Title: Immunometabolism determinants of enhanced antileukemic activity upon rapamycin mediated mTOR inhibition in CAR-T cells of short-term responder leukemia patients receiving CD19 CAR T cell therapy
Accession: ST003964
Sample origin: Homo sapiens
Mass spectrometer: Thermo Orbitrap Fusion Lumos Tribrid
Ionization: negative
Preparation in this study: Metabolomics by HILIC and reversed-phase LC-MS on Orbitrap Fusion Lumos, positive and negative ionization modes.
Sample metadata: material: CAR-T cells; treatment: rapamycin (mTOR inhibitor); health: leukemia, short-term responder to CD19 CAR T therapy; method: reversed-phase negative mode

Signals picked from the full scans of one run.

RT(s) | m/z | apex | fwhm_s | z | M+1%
888 | 538.9958 | 1.7e5 | 15 | - | -
888 | 443.0336 | 1.7e5 | 7 | - | -
888 | 503.0340 | 1.4e5 | 5 | - | -
889 | 257.1758 | 2.1e5 | 3 | - | -
889 | 621.0377 | 1.9e5 | 8 | - | -
889 | 151.0708 | 1.8e5 | 28 | - | -
890 | 425.3278 | 4.1e5 | 10 | - | -
890 | 675.0459 | 1.9e5 | 6 | - | -
890 | 328.9860 | 1.8e5 | 16 | - | -
890 | 575.0345 | 1.7e5 | 11 | - | -
890 | 200.9980 | 1.7e5 | 9 | - | -
890 | 333.1557 | 1.7e5 | 8 | - | -
890 | 625.0503 | 1.7e5 | 7 | - | -
890 | 455.0342 | 1.4e5 | 6 | - | -
891 | 470.9896 | 1.6e5 | 6 | - | -
891 | 482.9898 | 1.5e5 | 23 | - | -
891 | 261.0158 | 1.4e5 | 6 | - | -
892 | 373.1454 | 2.3e5 | 6 | - | -
892 | 212.9978 | 1.7e5 | 19 | - | -
892 | 495.0457 | 1.4e5 | 2 | - | -
893 | 381.3009 | 1.6e5 | 3 | - | -
893 | 113.9262 | 1.4e5 | 7 | - | -
893 | 571.0407 | 1.8e5 | 12 | - | -
894 | 395.0331 | 1.7e5 | 12 | - | -
894 | 492.9928 | 1.6e5 | 5 | - | -
894 | 127.0012 | 1.5e5 | 4 | - | -
894 | 448.9867 | 1.5e5 | 9 | - | -
895 | 171.0074 | 1.6e5 | 8 | - | -
895 | 297.0472 | 1.9e5 | 5 | - | -
896 | 239.0597 | 3.9e5 | 9 | - | -
896 | 118.9266 | 3.3e5 | 7 | - | -
896 | 591.0279 | 2.2e5 | 2 | - | -
896 | 333.1557 | 1.8e5 | 15 | - | -
896 | 743.0325 | 1.8e5 | 5 | - | -
896 | 528.9927 | 1.6e5 | 6 | - | -
896 | 748.5286 | 2.2e5 | 14 | - | -
896 | 233.0042 | 1.6e5 | 6 | - | -
896 | 521.0434 | 1.4e5 | 4 | - | -
897 | 285.0164 | 1.8e5 | 13 | - | -
898 | 341.2697 | 1.7e5 | 3 | - | -
899 | 516.9928 | 2.1e5 | 10 | - | -
899 | 573.0374 | 1.9e5 | 4 | - | -
899 | 639.0282 | 1.7e5 | 14 | - | -
899 | 589.0117 | 1.6e5 | 4 | - | -
899 | 327.0254 | 1.5e5 | 5 | - | -
899 | 118.9267 | 3.2e5 | 5 | - | -
900 | 851.5636 | 2.6e5 | 53 | - | -
900 | 647.0516 | 2.1e5 | 12 | - | -
900 | 373.1868 | 1.7e5 | 13 | - | -
900 | 679.0555 | 1.6e5 | 4 | - | -
900 | 503.0339 | 1.4e5 | 9 | - | -
900 | 397.3325 | 3.6e5 | 7 | - | -
900 | 269.2122 | 1.7e5 | 2 | - | -
900 | 199.0976 | 1.7e5 | 18 | - | -
900 | 625.0500 | 1.6e5 | 4 | - | -
901 | 711.0276 | 2.1e5 | 10 | - | -
901 | 560.9986 | 1.7e5 | 6 | - | -
901 | 329.1607 | 1.7e5 | 11 | - | -
901 | 388.9861 | 1.7e5 | 22 | - | -
901 | 637.0112 | 2.0e5 | 5 | - | -
901 | 553.0311 | 1.6e5 | 6 | - | -
901 | 315.1451 | 1.5e5 | 3 | - | -
901 | 443.0336 | 1.5e5 | 9 | - | -
902 | 155.0714 | 1.8e5 | 11 | - | -
902 | 423.0275 | 1.8e5 | 10 | - | -
902 | 395.0333 | 1.7e5 | 6 | - | -
902 | 306.9824 | 1.5e5 | 7 | - | -
903 | 413.3277 | 5.0e5 | 7 | - | -
903 | 572.9985 | 1.9e5 | 3 | - | -
903 | 340.2034 | 1.5e5 | 5 | - | -
903 | 345.1555 | 1.7e5 | 42 | - | -
903 | 309.0164 | 1.5e5 | 6 | - | -
905 | 233.0042 | 1.8e5 | 8 | - | -
905 | 243.0062 | 1.8e5 | 4 | - | -
905 | 671.0352 | 1.7e5 | 5 | - | -
905 | 775.0380 | 1.4e5 | 6 | - | -
906 | 495.4420 | 4.6e5 | 13 | - | -
906 | 271.2278 | 6.9e5 | 4 | - | -
906 | 395.3167 | 3.5e5 | 14 | - | -
906 | 367.1977 | 3.1e5 | 44 | - | -
906 | 725.0421 | 2.2e5 | 13 | - | -
906 | 649.0321 | 2.0e5 | 5 | - | -
906 | 571.0407 | 1.9e5 | 6 | - | -
906 | 575.0346 | 1.8e5 | 5 | - | -
906 | 426.9837 | 1.5e5 | 4 | - | -
908 | 383.3167 | 4.7e5 | 5 | - | -
908 | 118.9267 | 3.1e5 | 6 | - | -
908 | 526.9960 | 1.9e5 | 9 | - | -
909 | 551.0148 | 2.2e5 | 8 | - | -
909 | 453.3589 | 2.0e5 | 7 | - | -
909 | 855.5945 | 1.9e5 | 7 | - | -
909 | 448.9867 | 1.8e5 | 11 | - | -
909 | 327.0251 | 1.5e5 | 4 | - | -
909 | 297.2437 | 2.0e5 | 14 | - | -
909 | 609.0176 | 1.9e5 | 11 | - | -
911 | 560.9990 | 2.1e5 | 7 | - | -
911 | 421.0298 | 1.9e5 | 28 | - | -
911 | 623.0338 | 1.5e5 | 5 | - | -
911 | 118.9267 | 3.4e5 | 7 | - | -
912 | 239.0597 | 6.3e5 | 5 | - | -
912 | 149.0096 | 2.9e5 | 10 | - | -
912 | 523.0400 | 1.8e5 | 6 | - | -
912 | 313.0786 | 1.7e5 | 5 | - | -
912 | 165.0409 | 6.4e5 | 9 | - | -
912 | 262.9761 | 4.0e5 | 35 | - | -
912 | 609.0385 | 1.8e5 | 7 | - | -
912 | 297.1531 | 1.7e5 | 7 | - | -
912 | 559.0021 | 1.6e5 | 8 | - | -
913 | 581.0054 | 2.0e5 | 14 | - | -
913 | 605.0053 | 1.9e5 | 4 | - | -
913 | 315.1450 | 1.8e5 | 9 | - | -
913 | 707.0513 | 1.5e5 | 6 | - | -
913 | 241.1082 | 2.2e5 | 32 | - | -
913 | 113.9889 | 1.6e5 | 9 | - | -
914 | 729.1783 | 3.9e5 | 7 | 1 | 71
914 | 679.0567 | 2.0e5 | 9 | - | -
914 | 470.9892 | 1.9e5 | 19 | - | -
915 | 599.0352 | 2.2e5 | 12 | - | -
915 | 317.0231 | 1.9e5 | 9 | - | -
915 | 165.0193 | 1.9e5 | 9 | - | -
915 | 725.0419 | 1.8e5 | 5 | - | -
915 | 635.0154 | 1.8e5 | 9 | - | -
915 | 515.0333 | 1.6e5 | 6 | - | -
916 | 573.0373 | 2.1e5 | 8 | - | -
916 | 329.1609 | 2.1e5 | 4 | - | -
916 | 475.0400 | 2.1e5 | 6 | - | -
916 | 516.9930 | 1.9e5 | 7 | - | -
916 | 345.1556 | 1.9e5 | 7 | - | -
916 | 591.0478 | 1.8e5 | 6 | - | -
916 | 729.0530 | 1.6e5 | 8 | - | -
917 | 364.9861 | 2.3e5 | 55 | - | -
917 | 294.1826 | 4.8e5 | 59 | - | -
917 | 421.0298 | 2.1e5 | 4 | - | -
917 | 208.9843 | 1.6e5 | 10 | - | -
918 | 118.9268 | 4.1e5 | 12 | - | -
918 | 560.9985 | 2.0e5 | 5 | - | -
918 | 199.0976 | 1.8e5 | 5 | - | -
918 | 701.0228 | 1.8e5 | 9 | - | -
918 | 411.3484 | 2.7e5 | 5 | - | -
918 | 597.0556 | 2.1e5 | 4 | - | -
918 | 579.0084 | 1.8e5 | 7 | - | -
918 | 625.0500 | 1.7e5 | 15 | - | -
918 | 340.2034 | 1.6e5 | 3 | - | -
919 | 409.3327 | 5.4e5 | 5 | - | -
919 | 317.1608 | 2.0e5 | 4 | - | -
920 | 647.0512 | 2.8e5 | 19 | - | -
920 | 201.0769 | 2.5e5 | 90 | - | -
920 | 343.1400 | 2.4e5 | 8 | - | -
920 | 391.1975 | 1.8e5 | 41 | - | -
920 | 423.0274 | 1.7e5 | 6 | - | -
920 | 227.0926 | 1.6e5 | 8 | - | -
920 | 397.3325 | 3.1e5 | 12 | - | -
920 | 467.3747 | 2.0e5 | 4 | - | -
920 | 595.0018 | 1.7e5 | 3 | - | -
921 | 433.0300 | 2.4e5 | 24 | - | -
921 | 609.0177 | 1.9e5 | 8 | - | -
921 | 224.9976 | 1.9e5 | 6 | - | -
923 | 583.0395 | 4.8e5 | 146 | - | -
923 | 506.9895 | 2.0e5 | 9 | - | -
924 | 575.0531 | 2.0e5 | 8 | - | -
924 | 345.1555 | 1.7e5 | 5 | - | -
924 | 675.0459 | 2.4e5 | 51 | - | -
924 | 136.8917 | 1.7e5 | 4 | - | -
925 | 313.0787 | 2.5e5 | 6 | - | -
925 | 426.9835 | 2.1e5 | 9 | - | -
925 | 613.0308 | 2.0e5 | 9 | - | -
925 | 257.1031 | 2.0e5 | 11 | - | -
925 | 317.1607 | 1.9e5 | 4 | - | -
925 | 414.9843 | 1.9e5 | 15 | - | -
926 | 599.0351 | 2.5e5 | 9 | - | -
926 | 669.0174 | 2.1e5 | 10 | - | -
926 | 495.0459 | 2.0e5 | 7 | - | -
926 | 273.0979 | 1.8e5 | 7 | - | -
927 | 518.9895 | 2.3e5 | 17 | - | -
927 | 443.0336 | 2.2e5 | 24 | - | -
927 | 581.0445 | 2.2e5 | 7 | - | -
927 | 275.0124 | 2.0e5 | 4 | - | -
927 | 215.0924 | 4.0e5 | 117 | - | -
927 | 551.0150 | 2.5e5 | 12 | - | -
927 | 243.1602 | 2.1e5 | 76 | - | -
928 | 537.0380 | 2.2e5 | 19 | - | -
928 | 132.9915 | 2.8e5 | 98 | - | -
928 | 165.0409 | 2.7e5 | 6 | - | -
930 | 877.2151 | 2.7e5 | 7 | 1 | 75
930 | 349.0293 | 2.1e5 | 5 | - | -
930 | 605.0260 | 2.0e5 | 7 | - | -
930 | 733.0297 | 2.0e5 | 3 | - | -
930 | 261.0159 | 1.8e5 | 10 | - | -
930 | 701.0235 | 3.2e5 | 11 | - | -
930 | 341.0225 | 2.2e5 | 18 | - | -
930 | 295.0189 | 2.0e5 | 7 | - | -
931 | 697.0473 | 3.6e5 | 77 | - | -
931 | 467.3744 | 3.3e5 | 11 | - | -
931 | 525.0372 | 3.0e5 | 42 | - | -
931 | 743.0331 | 2.5e5 | 26 | - | -
931 | 541.0505 | 2.4e5 | 24 | - | -
931 | 423.0276 | 2.1e5 | 7 | - | -
931 | 747.0433 | 1.9e5 | 9 | - | -
931 | 369.3010 | 2.8e5 | 12 | - | -
931 | 553.0313 | 2.3e5 | 12 | - | -
931 | 271.2278 | 2.2e5 | 8 | - | -
931 | 374.0140 | 2.2e5 | 9 | - | -
931 | 322.2140 | 2.0e5 | 13 | - | -
931 | 330.9825 | 2.0e5 | 8 | - | -
931 | 136.8917 | 1.9e5 | 6 | - | -
934 | 603.0090 | 3.0e5 | 14 | - | -
934 | 182.9849 | 2.8e5 | 26 | - | -
934 | 540.9924 | 2.4e5 | 18 | - | -
934 | 573.0373 | 2.4e5 | 4 | - | -
934 | 343.1401 | 2.3e5 | 10 | - | -
934 | 185.0030 | 2.2e5 | 19 | - | -
934 | 531.0468 | 2.1e5 | 9 | - | -
934 | 693.0362 | 3.6e5 | 115 | - | -
934 | 615.0456 | 3.5e5 | 72 | - | -
934 | 166.9935 | 3.0e5 | 161 | - | -
934 | 190.9285 | 2.8e5 | 3 | - | -
934 | 482.9897 | 2.5e5 | 17 | - | -
934 | 173.9262 | 2.1e5 | 3 | - | -
934 | 378.9832 | 2.0e5 | 2 | - | -
934 | 506.9897 | 2.0e5 | 9 | - | -
935 | 565.0487 | 4.2e5 | 158 | - | -
935 | 369.1932 | 3.3e5 | 47 | - | -
935 | 742.5397 | 2.2e5 | 6 | - | -
935 | 171.0663 | 2.1e5 | 2 | - | -
935 | 224.9978 | 2.0e5 | 12 | - | -
935 | 159.0663 | 6.4e5 | 163 | - | -
935 | 665.0418 | 3.3e5 | 75 | - | -
935 | 307.0189 | 2.9e5 | 130 | - | -
935 | 171.0074 | 2.4e5 | 51 | - | -
935 | 609.0175 | 2.3e5 | 12 | - | -
935 | 729.0172 | 2.0e5 | 5 | - | -
936 | 559.0023 | 2.3e5 | 16 | - | -
936 | 319.0387 | 2.1e5 | 18 | - | -
936 | 757.0475 | 2.0e5 | 3 | - | -
937 | 605.0048 | 3.0e5 | 28 | - | -
937 | 593.0055 | 2.7e5 | 10 | - | -
938 | 647.0510 | 2.8e5 | 9 | - | -
938 | 761.0241 | 2.4e5 | 3 | - | -
938 | 537.0382 | 2.4e5 | 7 | - | -
938 | 426.9834 | 2.1e5 | 3 | - | -
938 | 683.0320 | 3.5e5 | 93 | - | -
939 | 643.0403 | 3.4e5 | 70 | - | -
939 | 243.0060 | 2.4e5 | 30 | - | -
939 | 521.0436 | 2.3e5 | 25 | - | -
939 | 507.4781 | 5.8e5 | 9 | - | -
939 | 527.0343 | 4.8e5 | 103 | - | -
939 | 132.8678 | 3.9e5 | 61 | - | -
939 | 439.3795 | 3.1e5 | 6 | - | -
939 | 639.0286 | 2.9e5 | 3 | - | -
939 | 134.8652 | 2.3e5 | 39 | - | -
940 | 305.0230 | 4.9e5 | 105 | - | -
940 | 136.8917 | 4.3e5 | 6 | - | -
940 | 131.0350 | 4.0e5 | 100 | - | -
940 | 157.0507 | 3.8e5 | 140 | - | -
940 | 509.0436 | 3.4e5 | 77 | - | -
940 | 245.1031 | 3.3e5 | 126 | - | -
940 | 743.0328 | 3.3e5 | 18 | - | -
940 | 526.9963 | 3.1e5 | 29 | - | -
940 | 599.0354 | 3.1e5 | 16 | - | -
940 | 331.0202 | 2.7e5 | 154 | - | -
940 | 421.0298 | 2.7e5 | 21 | - | -
940 | 523.0401 | 2.7e5 | 46 | - | -
940 | 575.0533 | 2.7e5 | 9 | - | -
940 | 605.0264 | 2.6e5 | 4 | - | -
940 | 591.0093 | 2.6e5 | 7 | - | -
940 | 317.0231 | 2.5e5 | 55 | - | -
940 | 441.0366 | 2.5e5 | 38 | - | -
940 | 503.0343 | 2.3e5 | 14 | - | -
940 | 187.0976 | 2.1e5 | 71 | - | -
940 | 297.0168 | 2.1e5 | 6 | - | -
940 | 273.0978 | 2.0e5 | 4 | - | -
940 | 651.0266 | 4.3e5 | 98 | - | -
940 | 395.0332 | 2.8e5 | 60 | - | -
940 | 559.0024 | 2.5e5 | 7 | - | -
940 | 171.0663 | 2.3e5 | 6 | - | -
940 | 173.0819 | 2.1e5 | 69 | - | -
941 | 114.9341 | 6.9e5 | 183 | - | -
941 | 601.0302 | 5.3e5 | 111 | - | -
941 | 118.9269 | 4.3e5 | 46 | - | -
941 | 455.3746 | 4.2e5 | 8 | - | -
941 | 178.9935 | 3.2e5 | 107 | - | -
941 | 165.0193 | 2.5e5 | 32 | - | -
941 | 613.0311 | 2.3e5 | 4 | - | -
941 | 495.0459 | 1.9e5 | 4 | - | -
941 | 164.9969 | 2.9e5 | 85 | - | -
941 | 243.1602 | 2.1e5 | 6 | - | -
943 | 427.0403 | 2.3e5 | 12 | - | -
943 | 545.0433 | 2.2e5 | 15 | - | -
943 | 265.0103 | 3.7e5 | 108 | - | -
943 | 603.0094 | 2.5e5 | 5 | - | -
943 | 725.0418 | 2.5e5 | 34 | - | -
943 | 575.0347 | 2.4e5 | 7 | - | -
943 | 579.0085 | 2.3e5 | 5 | - | -
943 | 287.0323 | 1.9e5 | 3 | - | -
944 | 248.9961 | 5.1e5 | 236 | - | -
944 | 183.9919 | 4.6e5 | 144 | - | -
944 | 571.0408 | 2.7e5 | 69 | - | -
944 | 460.9868 | 2.0e5 | 6 | - | -
944 | 299.2593 | 3.1e5 | 3 | - | -
944 | 591.0278 | 2.4e5 | 6 | - | -
945 | 437.3641 | 2.5e5 | 4 | - | -
945 | 647.0519 | 2.4e5 | 10 | - | -
945 | 528.9933 | 2.3e5 | 3 | - | -
945 | 223.0284 | 6.9e5 | 9 | - | -
945 | 313.0788 | 3.7e5 | 5 | - | -
946 | 591.0485 | 2.3e5 | 6 | - | -
947 | 298.9347 | 2.0e5 | 6 | - | -
948 | 425.3642 | 4.9e5 | 5 | - | -
948 | 406.0204 | 2.5e5 | 25 | - | -
948 | 605.0265 | 2.1e5 | 6 | - | -
948 | 553.0315 | 2.0e5 | 9 | - | -
948 | 593.0055 | 1.9e5 | 5 | - | -
948 | 285.0165 | 2.9e5 | 88 | - | -
948 | 733.0290 | 2.5e5 | 10 | - | -
948 | 545.0433 | 2.5e5 | 5 | - | -
948 | 309.0162 | 2.3e5 | 24 | - | -
948 | 503.0342 | 2.3e5 | 7 | - | -
948 | 426.9838 | 2.1e5 | 11 | - | -
948 | 597.0556 | 2.1e5 | 5 | - | -
949 | 495.0459 | 2.0e5 | 4 | - | -
949 | 297.0170 | 1.9e5 | 3 | - | -
949 | 470.9893 | 2.6e5 | 35 | - | -
949 | 208.9844 | 2.3e5 | 3 | - | -
949 | 327.0254 | 2.0e5 | 7 | - | -
950 | 143.0714 | 3.1e5 | 170 | - | -
950 | 117.9190 | 2.1e5 | 14 | - | -
951 | 494.9902 | 2.0e5 | 10 | - | -
951 | 277.0098 | 2.6e5 | 80 | - | -
952 | 212.9977 | 3.0e5 | 77 | - | -
952 | 575.0532 | 2.4e5 | 5 | - | -
953 | 619.0206 | 4.8e5 | 67 | - | -
953 | 188.9980 | 4.3e5 | 118 | - | -
953 | 613.0126 | 2.9e5 | 12 | - | -
953 | 130.9290 | 2.7e5 | 37 | - | -
953 | 170.9875 | 6.1e5 | 107 | - | -
953 | 633.0360 | 4.3e5 | 98 | - | -
953 | 229.0094 | 3.4e5 | 104 | - | -
953 | 327.0252 | 2.1e5 | 12 | - | -
953 | 295.0191 | 2.0e5 | 6 | - | -
953 | 407.0336 | 2.0e5 | 4 | - | -
954 | 238.9947 | 4.2e5 | 99 | - | -
954 | 579.5359 | 3.7e5 | 13 | - | -
954 | 591.0280 | 2.7e5 | 6 | - | -
954 | 319.0388 | 2.2e5 | 9 | - | -
954 | 589.0124 | 2.0e5 | 4 | - | -
954 | 315.0268 | 2.0e5 | 7 | - | -
954 | 747.0438 | 2.0e5 | 15 | - | -
955 | 165.0409 | 2.4e5 | 14 | - | -
955 | 675.0460 | 2.3e5 | 12 | - | -
955 | 190.9937 | 3.6e5 | 113 | - | -
956 | 159.0074 | 3.5e5 | 73 | - | -
956 | 154.9926 | 2.9e5 | 91 | - | -
956 | 255.0261 | 3.6e5 | 77 | - | -
956 | 409.0300 | 3.1e5 | 119 | - | -
956 | 275.0123 | 2.3e5 | 23 | - | -
957 | 421.0297 | 2.3e5 | 21 | - | -
958 | 127.0012 | 4.2e5 | 69 | - | -
958 | 451.3798 | 4.0e5 | 5 | - | -
958 | 541.0505 | 2.8e5 | 16 | - | -
958 | 591.0487 | 2.3e5 | 7 | - | -
958 | 757.0472 | 2.2e5 | 12 | - | -
958 | 257.0044 | 3.5e5 | 107 | - | -
958 | 573.0191 | 3.4e5 | 96 | - | -
958 | 493.0494 | 3.0e5 | 146 | - | -
958 | 375.0262 | 2.8e5 | 115 | - | -
958 | 136.8917 | 2.5e5 | 9 | - | -
958 | 117.9190 | 2.4e5 | 17 | - | -
958 | 441.0366 | 2.4e5 | 31 | - | -
958 | 697.0121 | 2.3e5 | 7 | - | -
958 | 515.0337 | 2.2e5 | 8 | - | -
959 | 142.9290 | 5.1e5 | 62 | - | -
959 | 504.9927 | 2.7e5 | 7 | - | -
959 | 427.0402 | 2.6e5 | 8 | - | -
959 | 621.0383 | 2.4e5 | 12 | - | -
959 | 553.0320 | 2.1e5 | 6 | - | -
960 | 113.9262 | 4.7e5 | 52 | - | -
960 | 223.0199 | 4.1e5 | 68 | - | -
960 | 146.9219 | 3.4e5 | 43 | - | -
960 | 355.1581 | 3.2e5 | 2 | - | -
960 | 128.9285 | 3.1e5 | 56 | - | -
960 | 165.0194 | 2.6e5 | 7 | - | -
960 | 609.0177 | 2.4e5 | 9 | - | -
960 | 173.0819 | 2.2e5 | 5 | - | -
960 | 407.0334 | 2.2e5 | 5 | - | -
960 | 287.0323 | 2.1e5 | 14 | - | -
960 | 525.0558 | 2.1e5 | 10 | - | -
960 | 133.9236 | 6.5e5 | 54 | - | -
960 | 191.0136 | 3.4e5 | 74 | - | -
960 | 764.5231 | 3.4e5 | 65 | - | -
960 | 746.5132 | 3.3e5 | 37 | - | -
960 | 378.9834 | 2.4e5 | 13 | - | -
960 | 625.0119 | 2.1e5 | 6 | - | -
961 | 605.0265 | 3.3e5 | 10 | - | -
961 | 562.9953 | 2.2e5 | 4 | - | -
961 | 521.0437 | 2.0e5 | 8 | - | -
961 | 765.0353 | 2.0e5 | 4 | - | -
961 | 551.0150 | 2.8e5 | 15 | - | -
962 | 575.0348 | 3.0e5 | 6 | - | -
962 | 599.0148 | 2.6e5 | 8 | - | -
962 | 591.0094 | 2.5e5 | 11 | - | -
